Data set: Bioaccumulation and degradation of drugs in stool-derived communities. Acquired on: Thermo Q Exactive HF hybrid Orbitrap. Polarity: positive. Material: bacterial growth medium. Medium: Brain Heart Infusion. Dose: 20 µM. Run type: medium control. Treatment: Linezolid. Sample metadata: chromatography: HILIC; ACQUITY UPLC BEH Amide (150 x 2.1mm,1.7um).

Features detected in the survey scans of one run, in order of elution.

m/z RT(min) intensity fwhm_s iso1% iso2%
449.276 1.61 4.6e5 4 - -
250.129 1.61 4.4e5 7 - -
383.168 1.61 3.7e5 6 - -
140.082 1.62 2.0e6 6 7 -
232.145 1.62 1.1e6 7 - -
209.129 1.62 9.4e5 7 - -
271.166 1.62 7.4e5 29 20 -
439.256 1.62 6.0e5 8 - -
350.169 1.62 4.6e5 7 - -
379.107 1.62 3.4e5 6 - -
592.296 1.63 4.0e5 3 - -
353.157 1.63 3.4e5 2 - -
171.149 1.63 9.1e5 84 - -
284.161 1.63 8.6e5 7 - -
155.118 1.63 6.6e5 7 - -
116.107 1.63 6.3e5 9 - -
60.783 1.63 6.0e5 6 - -
188.165 1.63 4.8e5 8 - -
538.324 1.63 3.9e5 4 - -
195.113 1.64 2.5e6 4 9 -
507.243 1.64 1.5e6 4 28 -
315.145 1.64 1.4e6 7 32 -
212.128 1.64 1.2e6 10 - -
277.013 1.64 1.1e6 5 - -
428.215 1.64 1.1e6 4 23 -
343.059 1.64 8.7e5 7 - -
360.213 1.64 7.6e5 6 - -
235.987 1.64 6.7e5 5 - -
364.223 1.64 6.1e5 4 - -
384.085 1.64 5.1e5 6 - -
146.097 1.64 4.8e5 5 - -
315.170 1.64 4.8e5 4 - -
98.072 1.64 4.5e5 6 - -
117.066 1.64 4.4e5 5 - -
195.123 1.64 4.3e5 20 - -
328.916 1.64 3.9e5 7 - -
354.135 1.65 3.5e6 3 14 -
90.055 1.65 2.4e6 6 - -
165.102 1.65 1.5e6 7 - -
119.035 1.65 1.0e6 7 - -
136.508 1.65 6.1e5 2 - -
135.618 1.65 5.8e5 2 - -
103.055 1.65 5.2e5 5 - -
287.070 1.65 4.3e5 4 - -
536.308 1.65 4.1e5 6 - -
60.784 1.65 4.1e5 7 - -
331.224 1.65 4.1e5 5 - -
293.147 1.65 3.4e5 2 - -
222.113 1.65 4.4e6 7 13 -
169.061 1.65 2.3e6 4 8 -
227.150 1.65 1.2e6 5 - -
113.108 1.65 9.9e5 6 - -
115.087 1.65 7.5e5 5 - -
275.160 1.65 6.3e5 11 - -
302.171 1.65 6.2e5 5 - -
265.117 1.65 5.8e5 8 - -
158.093 1.65 5.4e5 5 - -
541.123 1.65 5.0e5 3 - -
176.107 1.65 4.2e5 6 - -
352.173 1.65 3.7e5 4 - -
244.131 1.65 3.5e5 8 - -
229.118 1.66 2.3e6 7 12 -
171.113 1.66 1.1e6 6 - -
179.118 1.66 1.1e6 13 - -
340.169 1.66 7.7e5 3 - -
457.266 1.66 6.0e5 9 - -
175.119 1.66 5.6e5 7 - -
257.036 1.66 3.7e5 2 - -
247.075 1.66 3.6e5 3 - -
341.157 1.66 3.3e5 4 - -
97.076 1.67 2.9e6 6 - -
379.173 1.67 2.5e6 2 13 -
98.512 1.67 1.7e6 13 - -
258.135 1.67 1.5e6 2 - -
241.062 1.67 9.7e5 3 - -
285.144 1.67 6.8e5 4 - -
99.056 1.67 4.4e5 5 - -
159.028 1.67 4.2e6 4 - -
345.002 1.67 1.2e6 4 - -
217.118 1.67 1.1e6 5 - -
216.102 1.67 7.3e5 3 - -
253.155 1.67 7.1e5 4 - -
281.033 1.67 7.1e5 4 - -
377.101 1.67 5.0e5 2 - -
192.102 1.67 3.3e5 10 - -
125.071 1.68 3.9e6 14 - -
273.085 1.68 3.8e6 3 16 -
111.056 1.68 3.3e6 14 7 -
155.082 1.68 3.2e6 5 7 -
213.123 1.68 1.5e6 12 - -
295.067 1.68 1.4e6 2 - -
128.082 1.68 1.1e6 4 - -
175.002 1.68 1.1e6 4 - -
211.144 1.68 1.0e6 12 - -
225.160 1.68 9.6e5 5 - -
170.093 1.68 9.2e5 5 - -
264.138 1.68 9.1e5 4 - -
189.114 1.68 7.8e5 3 - -
340.023 1.68 6.0e5 3 - -
415.198 1.68 4.7e5 4 - -
346.187 1.68 4.5e5 6 - -
355.119 1.68 4.4e5 2 - -
194.081 1.68 4.4e5 11 - -
233.092 1.68 4.2e5 2 - -
221.129 1.68 4.0e5 6 - -
381.049 1.68 3.6e5 2 - -
324.228 1.68 3.4e5 6 - -
211.090 1.68 3.4e5 4 - -
386.028 1.68 3.3e5 3 - -
278.114 1.69 2.5e6 5 - -
120.056 1.69 2.5e6 5 10 -
113.035 1.69 2.2e6 4 - -
118.123 1.69 1.8e6 5 - -
182.104 1.69 1.6e6 3 - -
192.160 1.69 1.2e6 6 - -
236.971 1.69 1.1e6 4 - -
245.077 1.69 1.0e6 4 - -
277.997 1.69 7.6e5 3 - -
267.170 1.69 7.3e5 8 - -
210.135 1.69 4.1e5 3 - -
168.066 1.69 4.0e5 4 - -
260.186 1.69 3.9e5 4 - -
322.126 1.69 3.5e5 2 - -
102.103 1.69 3.1e6 4 - -
138.043 1.69 2.7e6 4 - -
486.177 1.69 9.8e5 3 - -
282.155 1.69 7.6e5 3 - -
259.079 1.69 6.9e5 3 - -
237.097 1.69 6.6e5 4 - -
188.092 1.69 4.2e5 6 - -
207.113 1.69 3.8e5 8 - -
210.059 1.69 3.4e5 9 - -
165.079 1.69 3.4e5 3 - -
435.035 1.69 3.3e5 2 - -
261.087 1.69 3.2e5 3 - -
236.150 1.70 6.1e5 2 - -
257.150 1.70 5.8e5 6 - -
566.093 1.70 5.0e5 2 - -
297.146 1.70 5.0e5 2 - -
101.034 1.70 3.4e5 2 - -
146.071 1.71 2.9e6 5 12 -
254.123 1.71 1.8e6 5 - -
144.081 1.71 1.8e6 3 - -
458.062 1.71 1.2e6 2 - -
161.108 1.71 8.3e5 2 - -
185.129 1.71 6.4e5 5 - -
213.135 1.71 5.7e5 4 - -
163.060 1.71 4.8e5 4 - -
133.061 1.71 4.7e5 2 - -
279.117 1.71 3.9e5 4 - -
178.073 1.71 3.6e5 3 - -
67.026 1.71 3.9e6 5 - -
284.140 1.71 1.8e6 6 - -
60.081 1.71 1.0e6 4 - -
163.087 1.71 7.1e5 3 - -
67.276 1.71 6.9e5 5 - -
130.159 1.71 5.3e5 7 - -
95.050 1.71 4.2e5 4 - -
139.050 1.71 4.0e5 4 - -
219.086 1.71 3.7e5 3 - -
101.116 1.71 3.3e5 2 - -
368.029 1.72 2.4e6 7 - -
589.120 1.72 1.3e6 4 - -
229.097 1.72 9.8e5 7 - -
467.200 1.72 8.8e5 3 - -
350.156 1.72 8.8e5 3 - -
107.071 1.72 7.9e5 68 - -
319.161 1.72 7.7e5 2 - -
302.114 1.72 7.1e5 4 - -
144.113 1.72 7.1e5 5 - -
158.154 1.72 6.5e5 5 - -
89.060 1.72 5.4e5 36 - -
301.155 1.72 5.1e5 9 - -
113.071 1.72 4.7e5 3 - -
134.071 1.72 3.7e5 4 - -
178.086 1.72 3.3e5 3 - -
128.107 1.73 2.9e6 5 - -
136.076 1.73 1.5e6 3 - -
313.143 1.73 7.6e5 2 - -
274.274 1.73 6.3e5 8 - -
266.879 1.73 6.1e5 4 - -
522.103 1.73 1.9e6 4 26 -
160.108 1.73 1.8e6 4 - -
67.277 1.73 4.6e5 5 - -
98.512 1.74 2.7e6 12 - -
213.087 1.74 1.2e6 3 - -
313.162 1.74 1.1e6 3 - -
245.129 1.74 8.9e5 6 - -
125.107 1.74 8.6e5 2 - -
296.033 1.74 7.6e5 6 - -
635.162 1.74 7.5e5 2 - -
91.055 1.74 3.7e5 3 - -
268.117 1.74 2.7e6 5 - -
201.087 1.74 1.1e6 4 - -
195.161 1.74 9.8e5 4 - -
186.124 1.74 7.4e5 4 - -
251.176 1.74 6.1e5 4 - -
193.064 1.74 5.8e5 3 - -
309.229 1.74 5.0e5 4 - -
100.112 1.75 4.7e6 5 - -
215.093 1.75 4.4e6 53 - -
158.027 1.75 1.8e6 19 - -
124.076 1.75 1.0e6 4 - -
141.001 1.75 9.4e5 26 - -
87.100 1.75 8.3e5 4 - -
230.144 1.76 3.3e6 3 - -
435.082 1.76 1.8e6 3 - -
113.726 1.76 1.8e6 3 - -
268.020 1.76 1.0e6 5 - -
60.064 1.76 9.4e5 3 - -
363.050 1.77 2.0e6 6 - -
136.048 1.77 1.5e6 3 - -
440.109 1.77 1.2e6 2 - -
327.050 1.77 9.0e5 3 - -
127.087 1.77 8.6e5 4 - -
100.087 1.77 7.8e5 3 - -
116.144 1.77 2.5e6 14 - -
255.018 1.77 1.3e6 3 - -
261.145 1.77 1.1e6 4 - -
269.186 1.77 9.6e5 5 - -
130.050 1.77 6.1e5 7 - -
89.507 1.78 6.2e5 9 - -
89.042 1.78 3.9e6 3 - -
292.129 1.78 1.2e6 2 - -
102.092 1.79 3.4e6 4 - -
106.069 1.79 2.9e6 4 - -
170.129 1.79 7.8e5 3 - -
103.809 1.80 2.0e6 4 - -
312.192 1.80 2.4e6 4 - -
216.086 1.80 2.2e6 23 - -
103.131 1.80 1.1e6 17 - -
168.122 1.80 5.5e5 4 - -
188.128 1.81 4.4e6 6 - -
104.405 1.81 2.9e6 4 - -
328.916 1.81 9.3e5 5 - -
181.988 1.81 7.0e5 10 - -
81.034 1.82 3.6e6 3 - -
207.207 1.82 3.5e6 3 - -
105.114 1.82 3.0e6 2 - -
60.081 1.82 1.6e6 4 - -
247.119 1.82 7.9e5 4 - -
199.108 1.82 4.5e5 11 - -
112.087 1.83 9.3e5 4 - -
284.033 1.83 5.2e5 3 - -
148.114 1.83 5.0e5 3 - -
189.087 1.83 4.5e5 3 - -
251.176 1.84 1.9e6 3 - -
168.096 1.84 7.2e5 2 - -
427.255 1.84 5.9e5 3 - -
147.113 1.84 5.1e5 9 - -
190.108 1.85 2.1e6 3 - -
156.102 1.85 1.3e6 3 - -
187.087 1.85 1.0e6 2 - -
89.116 1.85 6.0e5 6 - -
235.145 1.85 4.6e5 3 - -
369.166 1.85 3.5e5 2 - -
85.077 1.85 3.7e6 3 - -
214.119 1.85 2.4e6 3 - -
285.160 1.85 1.2e6 3 - -
212.092 1.85 5.9e5 3 - -
202.123 1.85 5.8e5 28 - -
289.155 1.85 4.8e5 2 - -
167.082 1.85 3.9e5 2 - -
186.076 1.86 2.3e6 4 - -
180.102 1.86 1.8e6 2 - -
208.181 1.86 1.0e6 3 - -
111.092 1.86 7.6e5 7 - -
272.128 1.86 7.2e5 2 - -
170.093 1.86 5.9e5 2 - -
510.293 1.86 5.0e5 3 - -
217.064 1.86 4.4e5 2 - -
769.354 1.86 4.0e5 2 44 -
98.072 1.86 3.9e5 3 - -
246.145 1.86 3.5e5 2 - -
158.154 1.86 3.5e5 20 - -
247.129 1.86 3.5e5 1 - -
299.176 1.86 3.5e5 2 - -
223.989 1.86 3.2e5 4 - -
156.077 1.87 4.7e6 3 - -
390.176 1.87 7.8e5 3 - -
469.266 1.87 5.6e5 3 - -
128.082 1.87 4.5e5 2 - -
84.081 1.87 4.2e6 5 - -
230.103 1.87 4.2e6 4 10 -
197.129 1.87 3.9e6 3 11 -
747.372 1.87 2.5e6 5 38 -
158.093 1.87 1.8e6 3 - -
182.081 1.87 1.1e6 5 - -
126.055 1.87 6.8e5 27 - -
487.277 1.87 5.6e5 5 - -
267.171 1.87 4.6e5 4 - -
181.097 1.87 4.3e5 3 - -
118.123 1.87 4.0e5 9 - -
609.362 1.87 3.6e5 2 - -
244.202 1.87 3.4e5 2 - -
90.055 1.88 3.4e6 4 - -
151.076 1.88 2.1e6 3 - -
168.102 1.88 2.0e6 2 - -
270.190 1.88 6.3e5 5 - -
212.103 1.88 6.2e5 7 - -
243.145 1.88 5.7e5 4 - -
413.240 1.88 5.2e5 5 - -
313.212 1.88 5.1e5 4 - -
198.113 1.88 4.7e5 3 - -
272.161 1.88 4.4e5 4 - -
215.103 1.88 3.9e5 5 - -
171.113 1.88 3.9e5 3 - -
331.198 1.88 3.8e5 5 - -
193.109 1.88 3.3e5 7 - -
293.113 1.89 1.1e6 2 - -
86.061 1.89 9.9e5 11 - -
489.308 1.89 7.7e5 5 30 -
219.113 1.89 5.8e5 5 - -
220.108 1.89 5.6e5 2 - -
328.187 1.89 5.2e5 3 - -
307.144 1.89 4.7e5 3 - -
354.166 1.89 4.2e5 5 - -
377.043 1.89 3.8e5 2 - -
91.055 1.89 3.6e5 7 - -
378.239 1.89 9.4e5 5 22 -
310.213 1.89 7.8e5 2 - -
624.247 1.89 3.9e5 5 - -
155.082 1.90 1.1e6 3 - -
176.092 1.90 1.1e6 6 - -
264.113 1.90 1.0e6 2 - -
271.144 1.90 9.5e5 4 - -
261.124 1.90 9.0e5 4 - -
305.150 1.90 7.8e5 4 - -
324.129 1.90 4.8e5 4 - -
136.076 1.90 4.2e5 3 - -
200.103 1.90 4.0e5 4 - -
180.113 1.90 3.9e5 3 - -
129.066 1.90 3.6e5 9 - -
261.091 1.90 3.2e5 2 - -
505.230 1.91 2.4e6 3 30 -
303.171 1.91 2.2e6 6 21 -
275.103 1.91 1.2e6 3 21 -
324.064 1.91 1.2e6 5 - -
542.283 1.91 8.8e5 3 42 -
347.197 1.91 7.5e5 3 - -
416.323 1.91 7.1e5 4 - -
590.284 1.91 6.8e5 3 - -
127.087 1.91 6.7e5 3 - -
274.176 1.91 6.6e5 5 - -
382.184 1.91 5.8e5 3 - -
372.224 1.91 5.0e5 3 - -
343.129 1.91 4.9e5 2 - -
503.253 1.91 4.3e5 3 - -
265.118 1.91 4.0e5 6 - -
325.187 1.91 3.9e5 3 - -
369.214 1.91 3.7e5 5 - -
126.078 1.91 3.6e5 3 - -
388.187 1.91 3.2e5 4 - -
269.186 1.91 3.7e6 5 - -
120.081 1.91 2.3e6 5 11 -
324.203 1.91 1.8e6 3 17 -
237.160 1.91 1.6e6 3 20 -
270.145 1.91 9.8e5 5 - -
501.272 1.91 9.6e5 2 - -
398.240 1.91 9.6e5 5 19 -
455.323 1.91 9.2e5 4 35 -
568.298 1.91 8.6e5 3 - -
520.241 1.91 7.2e5 2 - -
586.382 1.91 7.1e5 3 - -
140.107 1.91 6.7e5 3 - -
224.128 1.91 6.5e5 4 - -
372.213 1.91 5.3e5 4 - -
431.266 1.91 5.0e5 4 - -
256.133 1.91 4.8e5 2 - -
84.045 1.91 4.5e5 5 - -
360.213 1.91 3.6e5 5 - -
234.134 1.91 3.5e5 6 - -
346.198 1.91 3.3e5 5 - -
232.155 1.92 2.6e6 3 14 -
169.257 1.92 2.1e6 2 - -
507.282 1.92 2.0e6 3 27 -
66.116 1.92 9.9e5 3 - -
203.049 1.92 9.5e5 4 - -
68.130 1.92 8.8e5 3 - -
399.224 1.92 8.4e5 5 - -
110.060 1.92 8.2e5 3 - -
266.186 1.92 7.5e5 3 - -
196.145 1.92 6.4e5 3 - -
113.071 1.92 6.3e5 3 - -
239.150 1.92 5.8e5 3 - -
370.070 1.92 5.2e5 5 - -
337.224 1.92 4.7e5 3 - -
202.180 1.92 4.5e5 3 - -
89.060 1.92 4.2e5 26 - -
251.101 1.92 3.7e5 5 - -
581.367 1.92 3.6e5 3 - -
134.071 1.93 2.2e6 3 - -
128.107 1.93 2.0e6 3 - -
206.085 1.93 2.0e6 3 12 -
264.135 1.93 1.9e6 5 - -
153.041 1.93 1.8e6 3 - -
165.102 1.93 1.3e6 3 - -
287.172 1.93 1.3e6 3 - -
479.212 1.93 1.1e6 4 26 -
329.043 1.93 8.5e5 5 - -
